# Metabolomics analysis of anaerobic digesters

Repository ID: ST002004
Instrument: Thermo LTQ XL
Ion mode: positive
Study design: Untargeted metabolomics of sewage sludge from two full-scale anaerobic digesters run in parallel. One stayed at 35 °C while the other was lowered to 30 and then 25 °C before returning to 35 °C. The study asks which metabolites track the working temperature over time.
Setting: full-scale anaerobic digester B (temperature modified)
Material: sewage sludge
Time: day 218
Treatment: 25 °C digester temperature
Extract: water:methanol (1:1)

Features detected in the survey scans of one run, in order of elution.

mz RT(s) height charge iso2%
780.455 459 1.6e4 - -
267.172 459 1.3e4 - -
359.430 460 1.5e4 - -
609.175 461 1.5e4 - -
124.087 461 1.1e4 - -
361.229 461 1.1e5 2 -
74.096 461 7.2e4 - -
359.727 461 5.0e4 2 -
359.723 461 1.9e4 - -
194.756 461 1.1e4 - -
112.895 462 1.1e4 - -
79.989 463 2.3e5 - -
753.436 463 6.2e4 1 -
262.201 463 1.9e4 - -
414.321 463 1.4e4 - -
260.221 463 1.1e4 - -
359.242 464 6.6e4 2 -
325.073 464 2.5e4 - -
326.067 464 2.0e4 - -
359.256 464 1.8e4 - -
378.321 464 1.2e4 - -
737.565 465 1.3e5 - -
359.225 465 9.6e4 - -
363.228 465 1.6e4 - -
269.097 465 1.0e4 - -
755.433 466 2.5e4 - -
359.243 467 5.4e4 2 -
286.099 467 1.2e4 - -
458.347 467 1.0e4 - -
359.248 468 1.8e4 - -
325.072 468 1.7e4 - -
243.287 468 1.0e4 - -
77.004 468 7.7e3 - -
123.091 469 3.1e5 - -
501.785 469 2.7e4 2 -
318.181 469 1.6e4 - -
164.098 469 1.3e4 - -
281.116 469 1.1e4 - -
164.123 469 9.9e3 - -
79.989 469 2.8e5 - -
289.097 469 2.0e4 - -
199.180 469 1.6e4 - -
382.028 469 8.4e3 - -
246.206 470 1.7e5 - -
158.153 470 1.2e4 - -
398.002 470 7.9e3 - -
165.109 471 2.5e5 - -
60.044 472 3.1e5 - -
166.106 472 1.6e5 - -
161.107 472 3.0e4 - -
155.154 472 2.9e4 - -
164.116 472 2.7e4 - -
144.080 472 1.3e4 - -
367.230 472 1.3e4 - -
74.096 473 1.3e5 - -
164.106 473 7.0e4 - -
344.254 473 2.5e4 - -
247.209 473 2.2e4 - -
122.096 473 1.9e4 - -
165.109 474 3.1e5 - -
59.059 474 1.4e4 - -
111.091 474 1.1e4 - -
275.277 474 1.0e4 - -
370.295 474 9.4e3 - -
178.125 475 2.7e4 - -
164.097 475 1.4e4 - -
370.180 475 1.1e4 - -
102.066 475 7.7e3 - -
79.989 476 2.8e5 - -
101.070 476 1.1e4 - -
379.249 476 1.1e4 - -
146.980 477 1.2e4 - -
281.116 477 9.7e3 - -
192.141 477 6.3e4 1 -
118.086 477 3.9e4 - -
232.191 477 1.3e4 - -
571.220 477 1.0e4 - -
146.094 478 1.4e4 - -
114.091 478 1.4e4 - -
183.047 479 7.7e3 - -
81.988 480 2.0e4 - -
265.154 480 1.9e4 - -
122.096 480 9.8e3 - -
401.262 481 1.7e4 - -
242.087 481 1.5e4 - -
225.134 481 8.3e3 - -
164.107 482 1.0e5 - -
286.106 482 3.1e4 - -
295.165 482 1.8e4 - -
189.032 482 1.0e4 - -
309.098 482 9.7e3 - -
358.368 482 7.8e3 - -
60.044 484 3.8e5 - -
165.109 484 3.6e5 1 -
300.289 484 2.8e4 - -
302.305 484 1.1e4 - -
192.141 485 6.4e4 - -
267.134 485 1.1e4 - -
180.978 485 9.7e3 - -
571.219 485 8.6e3 - -
